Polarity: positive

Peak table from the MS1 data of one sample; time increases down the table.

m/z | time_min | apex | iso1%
571.609 | 16.47 | 2.6e1 | -
526.532 | 16.48 | 7.7e1 | -
565.535 | 16.48 | 7.6e1 | -
587.527 | 16.48 | 5.7e1 | -
217.106 | 16.48 | 1.5e1 | -
589.552 | 16.49 | 6.5e1 | -
740.701 | 16.49 | 4.1e1 | -
441.339 | 16.49 | 3.0e1 | -
488.406 | 16.49 | 2.5e1 | -
561.515 | 16.50 | 5.6e1 | -
660.635 | 16.50 | 9.4e1 | -
672.631 | 16.50 | 7.6e1 | -
610.176 | 16.50 | 5.4e1 | -
745.586 | 16.50 | 2.4e1 | -
607.591 | 16.51 | 8.8e1 | -
586.537 | 16.51 | 7.4e1 | -
547.493 | 16.51 | 4.8e1 | -
598.517 | 16.51 | 3.8e1 | -
705.702 | 16.51 | 3.2e1 | -
637.633 | 16.52 | 6.9e1 | -
687.643 | 16.52 | 4.6e1 | -
497.454 | 16.52 | 3.1e1 | -
566.875 | 16.52 | 2.6e1 | -
500.514 | 16.52 | 2.6e1 | -
638.632 | 16.53 | 9.1e1 | -
647.626 | 16.53 | 6.9e1 | -
510.504 | 16.54 | 5.9e1 | -
677.675 | 16.54 | 5.7e1 | -
527.538 | 16.54 | 3.8e1 | -
186.154 | 16.54 | 1.4e1 | -
685.426 | 16.55 | 2.7e1 | -
579.551 | 16.55 | 8.3e1 | -
588.545 | 16.55 | 8.2e1 | -
670.621 | 16.55 | 6.9e1 | -
614.563 | 16.55 | 6.7e1 | -
615.548 | 16.55 | 6.5e1 | -
544.485 | 16.55 | 4.1e1 | -
676.662 | 16.56 | 9.0e1 | -
484.488 | 16.56 | 4.3e1 | -
541.543 | 16.56 | 4.2e1 | -
770.788 | 16.56 | 2.5e1 | -
694.715 | 16.57 | 4.7e1 | -
523.514 | 16.57 | 3.4e1 | -
555.445 | 16.57 | 2.5e1 | -
678.680 | 16.58 | 8.2e1 | -
688.669 | 16.58 | 8.0e1 | -
747.657 | 16.58 | 2.3e1 | -
574.522 | 16.59 | 7.2e1 | -
626.615 | 16.59 | 7.1e1 | -
487.368 | 16.59 | 3.4e1 | -
697.625 | 16.59 | 3.1e1 | -
745.661 | 16.59 | 2.5e1 | -
621.597 | 16.60 | 9.4e1 | -
609.606 | 16.60 | 8.4e1 | -
645.597 | 16.60 | 7.4e1 | -
136.027 | 16.60 | 3.5e1 | -
341.269 | 16.60 | 2.3e1 | -
588.533 | 16.61 | 8.9e1 | -
430.909 | 16.61 | 7.2e1 | -
546.499 | 16.61 | 6.7e1 | -
539.532 | 16.61 | 6.3e1 | -
671.627 | 16.61 | 4.7e1 | -
665.676 | 16.61 | 4.5e1 | -
129.993 | 16.61 | 3.3e1 | -
499.504 | 16.61 | 1.9e1 | -
673.637 | 16.61 | 5.6e1 | -
561.495 | 16.61 | 5.3e1 | -
520.499 | 16.61 | 4.9e1 | -
644.605 | 16.62 | 9.1e1 | -
509.477 | 16.62 | 4.1e1 | -
484.497 | 16.62 | 2.6e1 | -
639.623 | 16.63 | 7.2e1 | -
184.985 | 16.63 | 3.3e1 | -
514.519 | 16.63 | 2.7e1 | -
690.697 | 16.64 | 8.2e1 | -
579.565 | 16.64 | 7.7e1 | -
522.498 | 16.64 | 6.9e1 | -
670.629 | 16.64 | 6.3e1 | -
566.890 | 16.64 | 3.2e1 | -
456.443 | 16.64 | 2.0e1 | -
553.542 | 16.65 | 5.5e1 | -
399.302 | 16.65 | 4.3e1 | -
517.429 | 16.65 | 4.0e1 | -
634.870 | 16.65 | 3.3e1 | -
575.396 | 16.65 | 2.2e1 | -
660.640 | 16.66 | 9.2e1 | -
577.543 | 16.66 | 8.3e1 | -
631.586 | 16.66 | 7.0e1 | -
558.499 | 16.66 | 4.2e1 | -
638.647 | 16.66 | 8.5e1 | -
554.572 | 16.66 | 6.9e1 | -
655.560 | 16.66 | 4.4e1 | -
630.588 | 16.67 | 8.4e1 | -
684.624 | 16.67 | 6.4e1 | -
521.479 | 16.67 | 4.6e1 | -
338.341 | 16.67 | 4.3e1 | -
469.911 | 16.67 | 1.9e1 | -
415.267 | 16.68 | 9.0e1 | -
700.646 | 16.68 | 6.7e1 | -
531.451 | 16.68 | 3.9e1 | -
540.540 | 16.69 | 8.9e1 | -
601.529 | 16.69 | 6.5e1 | -
704.690 | 16.69 | 6.2e1 | -
362.934 | 16.69 | 5.2e1 | -
397.335 | 16.70 | 2.8e1 | -
462.854 | 16.70 | 1.6e1 | -
603.556 | 16.71 | 8.1e1 | -
512.515 | 16.71 | 6.5e1 | -
587.518 | 16.71 | 6.0e1 | -
708.701 | 16.71 | 4.8e1 | -
566.882 | 16.71 | 3.3e1 | -
709.694 | 16.71 | 2.4e1 | -
658.625 | 16.72 | 8.4e1 | -
635.629 | 16.72 | 7.8e1 | -
591.560 | 16.72 | 7.4e1 | -
663.654 | 16.72 | 6.2e1 | -
593.568 | 16.72 | 8.4e1 | -
577.535 | 16.73 | 7.8e1 | -
526.517 | 16.73 | 7.5e1 | -
589.542 | 16.73 | 6.3e1 | -
1078.267 | 16.73 | 2.2e1 | -
555.452 | 16.73 | 2.2e1 | -
609.615 | 16.74 | 8.5e1 | -
690.672 | 16.74 | 8.2e1 | -
730.717 | 16.74 | 4.9e1 | -
525.504 | 16.74 | 4.3e1 | -
559.491 | 16.74 | 4.1e1 | -
511.498 | 16.74 | 3.8e1 | -
326.876 | 16.74 | 1.5e1 | -
561.508 | 16.75 | 5.2e1 | -
602.558 | 16.76 | 9.2e1 | -
658.607 | 16.76 | 8.7e1 | -
642.593 | 16.76 | 6.8e1 | -
406.326 | 16.76 | 6.7e1 | -
518.474 | 16.76 | 3.9e1 | -
171.148 | 16.76 | 2.0e1 | -
623.618 | 16.77 | 8.5e1 | -
649.602 | 16.77 | 7.0e1 | -
532.482 | 16.77 | 4.5e1 | -
710.679 | 16.77 | 4.5e1 | -
313.241 | 16.77 | 2.1e1 | -
605.571 | 16.77 | 9.4e1 | -
674.646 | 16.77 | 8.7e1 | -
656.597 | 16.77 | 7.8e1 | -
616.583 | 16.78 | 9.6e1 | -
536.514 | 16.78 | 8.4e1 | -
537.507 | 16.78 | 6.7e1 | -
597.598 | 16.78 | 6.5e1 | -
600.534 | 16.78 | 6.3e1 | -
136.020 | 16.78 | 3.0e1 | -
392.290 | 16.78 | 2.4e1 | -
491.414 | 16.78 | 2.3e1 | -
714.672 | 16.79 | 4.8e1 | -
486.494 | 16.79 | 2.0e1 | -
485.353 | 16.79 | 1.7e1 | -
265.963 | 16.80 | 6.4e1 | -
544.481 | 16.80 | 4.2e1 | -
511.491 | 16.80 | 4.2e1 | -
186.151 | 16.80 | 2.3e1 | -
548.514 | 16.81 | 9.0e1 | -
645.588 | 16.81 | 7.6e1 | -
129.992 | 16.81 | 2.9e1 | -
629.566 | 16.82 | 6.2e1 | -
496.488 | 16.82 | 6.0e1 | -
570.592 | 16.82 | 5.4e1 | -
705.691 | 16.82 | 4.9e1 | -
599.513 | 16.82 | 4.5e1 | -
556.444 | 16.82 | 2.7e1 | -
689.500 | 16.82 | 2.0e1 | -
651.631 | 16.83 | 9.3e1 | -
588.537 | 16.83 | 8.7e1 | -
115.087 | 16.83 | 7.7e1 | -
522.496 | 16.83 | 7.5e1 | -
537.160 | 16.83 | 6.4e1 | -
730.696 | 16.83 | 5.7e1 | -
538.159 | 16.83 | 5.0e1 | -
708.711 | 16.83 | 4.9e1 | -
217.114 | 16.83 | 1.3e1 | -
553.551 | 16.83 | 7.3e1 | -
338.337 | 16.83 | 2.9e1 | -
641.579 | 16.84 | 5.6e1 | -
701.653 | 16.84 | 4.9e1 | -
484.478 | 16.84 | 3.3e1 | -
668.565 | 16.84 | 3.1e1 | -
692.695 | 16.85 | 8.1e1 | -
670.623 | 16.85 | 7.2e1 | -
560.517 | 16.85 | 6.9e1 | -
539.526 | 16.85 | 6.7e1 | -
642.581 | 16.85 | 6.6e1 | -
547.481 | 16.85 | 5.5e1 | -
147.938 | 16.85 | 3.0e1 | -
485.359 | 16.85 | 1.8e1 | -
678.680 | 16.86 | 8.5e1 | -
647.611 | 16.86 | 7.9e1 | -
631.577 | 16.86 | 7.8e1 | -
615.557 | 16.86 | 7.2e1 | -
532.467 | 16.86 | 4.6e1 | -
760.747 | 16.86 | 2.8e1 | -
672.626 | 16.87 | 8.5e1 | -
265.966 | 16.87 | 6.7e1 | -
362.915 | 16.87 | 4.5e1 | -
763.779 | 16.87 | 1.5e1 | -
536.510 | 16.88 | 9.1e1 | -
656.603 | 16.88 | 6.8e1 | -
556.564 | 16.88 | 6.1e1 | -
623.615 | 16.88 | 8.9e1 | -
581.574 | 16.88 | 8.5e1 | -
677.656 | 16.88 | 6.5e1 | -
362.928 | 16.88 | 5.5e1 | -
684.638 | 16.88 | 5.5e1 | -
728.698 | 16.88 | 5.2e1 | -
774.755 | 16.88 | 3.1e1 | -
675.656 | 16.89 | 8.1e1 | -
617.567 | 16.89 | 7.9e1 | -
572.511 | 16.89 | 6.7e1 | -
506.466 | 16.89 | 5.3e1 | -
521.481 | 16.89 | 4.8e1 | -
494.464 | 16.89 | 4.1e1 | -
717.697 | 16.89 | 3.9e1 | -
217.107 | 16.89 | 2.2e1 | -
643.576 | 16.90 | 7.4e1 | -
601.531 | 16.90 | 7.4e1 | -
563.518 | 16.90 | 7.4e1 | -
600.542 | 16.90 | 7.2e1 | -
523.481 | 16.91 | 5.1e1 | -
617.571 | 16.92 | 8.2e1 | -
659.621 | 16.92 | 7.1e1 | -
414.269 | 16.92 | 5.2e1 | -
540.544 | 16.93 | 8.7e1 | -
579.562 | 16.93 | 8.5e1 | -
591.556 | 16.93 | 8.4e1 | -
586.524 | 16.93 | 6.7e1 | -
525.512 | 16.93 | 4.9e1 | -
565.541 | 16.94 | 7.3e1 | -
560.510 | 16.94 | 7.2e1 | -
186.157 | 16.94 | 1.7e1 | -
603.549 | 16.94 | 7.8e1 | -
522.497 | 16.94 | 7.6e1 | -
549.507 | 16.94 | 6.7e1 | -
724.684 | 16.94 | 3.5e1 | -
516.445 | 16.94 | 2.6e1 | -
717.595 | 16.94 | 1.9e1 | -
666.654 | 16.95 | 8.3e1 | -
115.087 | 16.95 | 7.7e1 | -
645.603 | 16.95 | 7.6e1 | -
561.508 | 16.95 | 5.5e1 | -
687.620 | 16.95 | 4.1e1 | -
631.582 | 16.96 | 7.4e1 | -
534.489 | 16.97 | 8.2e1 | -
443.326 | 16.97 | 4.2e1 | -
507.472 | 16.97 | 3.3e1 | -
527.524 | 16.97 | 2.6e1 | -
628.566 | 16.98 | 8.1e1 | -
673.906 | 16.98 | 2.5e1 | -
497.470 | 16.98 | 2.4e1 | -
591.565 | 16.99 | 7.4e1 | -
614.551 | 16.99 | 6.5e1 | -
682.650 | 16.99 | 5.8e1 | -
338.783 | 16.99 | 8.0e1 | -
649.621 | 16.99 | 7.9e1 | -
147.931 | 16.99 | 2.8e1 | -
149.942 | 17.00 | 1.9e1 | -
685.408 | 17.01 | 4.0e1 | -
115.089 | 17.03 | 7.4e1 | -
627.565 | 17.03 | 5.8e1 | -
701.649 | 17.03 | 5.6e1 | -
511.505 | 17.03 | 3.9e1 | -
514.511 | 17.03 | 3.6e1 | -
497.495 | 17.03 | 2.8e1 | -
643.576 | 17.04 | 8.7e1 | -
563.510 | 17.04 | 7.8e1 | -
487.362 | 17.04 | 5.5e1 | -
713.672 | 17.04 | 3.5e1 | -
642.599 | 17.04 | 8.3e1 | -
629.570 | 17.04 | 7.7e1 | -
583.476 | 17.04 | 3.3e1 | -
103.958 | 17.04 | 1.9e1 | -
615.545 | 17.05 | 7.7e1 | -
265.964 | 17.05 | 7.7e1 | -
362.924 | 17.05 | 7.0e1 | -
532.475 | 17.05 | 6.5e1 | -
558.488 | 17.05 | 4.8e1 | -
591.551 | 17.06 | 9.4e1 | -
698.654 | 17.06 | 8.0e1 | -
655.595 | 17.06 | 5.8e1 | -
498.494 | 17.06 | 5.8e1 | -
522.500 | 17.07 | 9.4e1 | -
659.608 | 17.07 | 9.1e1 | -
631.591 | 17.07 | 8.8e1 | -
144.984 | 17.07 | 8.5e1 | -
508.489 | 17.07 | 7.8e1 | -
720.707 | 17.07 | 7.2e1 | -
544.479 | 17.07 | 5.9e1 | -
326.878 | 17.07 | 3.6e1 | -
704.690 | 17.08 | 9.4e1 | -
526.533 | 17.08 | 9.3e1 | -
567.555 | 17.08 | 9.2e1 | -
628.576 | 17.08 | 8.9e1 | -
691.653 | 17.08 | 8.2e1 | -
714.688 | 17.08 | 7.1e1 | -
136.019 | 17.08 | 2.8e1 | -
575.521 | 17.09 | 9.1e1 | -
546.500 | 17.09 | 8.5e1 | -
584.578 | 17.09 | 7.2e1 | -
146.987 | 17.09 | 5.0e1 | -
514.529 | 17.09 | 4.3e1 | -
700.658 | 17.10 | 9.4e1 | -
684.628 | 17.10 | 7.6e1 | -
535.492 | 17.10 | 7.5e1 | -
537.505 | 17.10 | 6.8e1 | -
706.692 | 17.10 | 9.2e1 | -
614.559 | 17.10 | 8.9e1 | -
726.681 | 17.10 | 5.6e1 | -
758.745 | 17.10 | 4.4e1 | -
591.560 | 17.11 | 9.3e1 | -
539.526 | 17.11 | 8.8e1 | -
572.515 | 17.11 | 7.0e1 | -
542.567 | 17.11 | 4.8e1 | -
518.444 | 17.11 | 3.4e1 | -
510.500 | 17.12 | 8.6e1 | -
656.588 | 17.12 | 7.5e1 | -
694.704 | 17.12 | 7.5e1 | -
559.489 | 17.12 | 6.1e1 | -
679.701 | 17.12 | 5.2e1 | -
495.459 | 17.12 | 4.5e1 | -
528.548 | 17.12 | 3.9e1 | -
534.494 | 17.13 | 9.3e1 | -
530.461 | 17.13 | 3.8e1 | -
744.491 | 17.14 | 8.3e1 | -
673.622 | 17.14 | 8.2e1 | -
503.418 | 17.14 | 3.5e1 | -
659.634 | 17.15 | 8.7e1 | -
601.554 | 17.15 | 7.6e1 | -
547.495 | 17.15 | 7.2e1 | -
525.523 | 17.15 | 5.9e1 | -
519.454 | 17.15 | 5.2e1 | -
506.481 | 17.15 | 5.0e1 | -
518.516 | 17.15 | 2.5e1 | -
712.687 | 17.15 | 6.2e1 | -
773.751 | 17.15 | 3.6e1 | -
731.494 | 17.16 | 9.0e1 | -
747.536 | 17.16 | 8.9e1 | -
677.643 | 17.16 | 8.3e1 | -
720.712 | 17.16 | 6.9e1 | -
539.536 | 17.16 | 6.1e1 | -
468.444 | 17.16 | 3.0e1 | -
102.089 | 17.16 | 2.5e1 | -
560.508 | 17.17 | 9.6e1 | -
689.654 | 17.17 | 7.9e1 | -
691.681 | 17.17 | 7.7e1 | -
611.613 | 17.17 | 7.1e1 | -
528.532 | 17.17 | 6.2e1 | -
697.656 | 17.17 | 6.1e1 | -
702.393 | 17.17 | 2.9e1 | -
546.506 | 17.18 | 7.3e1 | -
613.527 | 17.18 | 5.3e1 | -
532.467 | 17.19 | 7.5e1 | -
498.902 | 17.19 | 6.9e1 | -
470.463 | 17.20 | 3.2e1 | -
479.433 | 17.20 | 2.7e1 | -
265.967 | 17.21 | 9.0e1 | -
655.583 | 17.21 | 8.5e1 | -
506.471 | 17.21 | 6.0e1 | -
541.554 | 17.21 | 5.3e1 | -
625.511 | 17.21 | 3.9e1 | -
551.519 | 17.21 | 8.2e1 | -
728.697 | 17.21 | 6.6e1 | -
484.485 | 17.21 | 5.5e1 | -
488.371 | 17.21 | 3.4e1 | -
687.661 | 17.22 | 7.8e1 | -
537.509 | 17.22 | 7.5e1 | -
525.505 | 17.22 | 6.2e1 | -
699.643 | 17.22 | 5.2e1 | -
149.936 | 17.22 | 2.3e1 | -
443.331 | 17.23 | 9.6e1 | -
643.595 | 17.23 | 8.3e1 | -
702.874 | 17.23 | 7.3e1 | -
732.718 | 17.23 | 7.3e1 | -
504.461 | 17.23 | 4.5e1 | -
1081.255 | 17.23 | 3.4e1 | -
505.443 | 17.23 | 3.3e1 | -
473.342 | 17.23 | 2.3e1 | -
508.482 | 17.24 | 8.1e1 | -
730.708 | 17.24 | 6.1e1 | -
518.454 | 17.24 | 5.7e1 | -
103.957 | 17.24 | 2.9e1 | -
535.493 | 17.25 | 7.2e1 | -
701.647 | 17.25 | 6.4e1 | -
1080.286 | 17.25 | 5.3e1 | -
670.619 | 17.26 | 9.5e1 | -
716.696 | 17.26 | 9.4e1 | -
115.087 | 17.26 | 9.1e1 | -
642.586 | 17.26 | 8.8e1 | -
498.896 | 17.26 | 7.4e1 | -
566.886 | 17.26 | 7.4e1 | -
673.887 | 17.26 | 3.2e1 | -
586.535 | 17.27 | 8.4e1 | -
521.476 | 17.27 | 5.9e1 | -
712.673 | 17.27 | 5.4e1 | -
715.677 | 17.27 | 4.9e1 | -
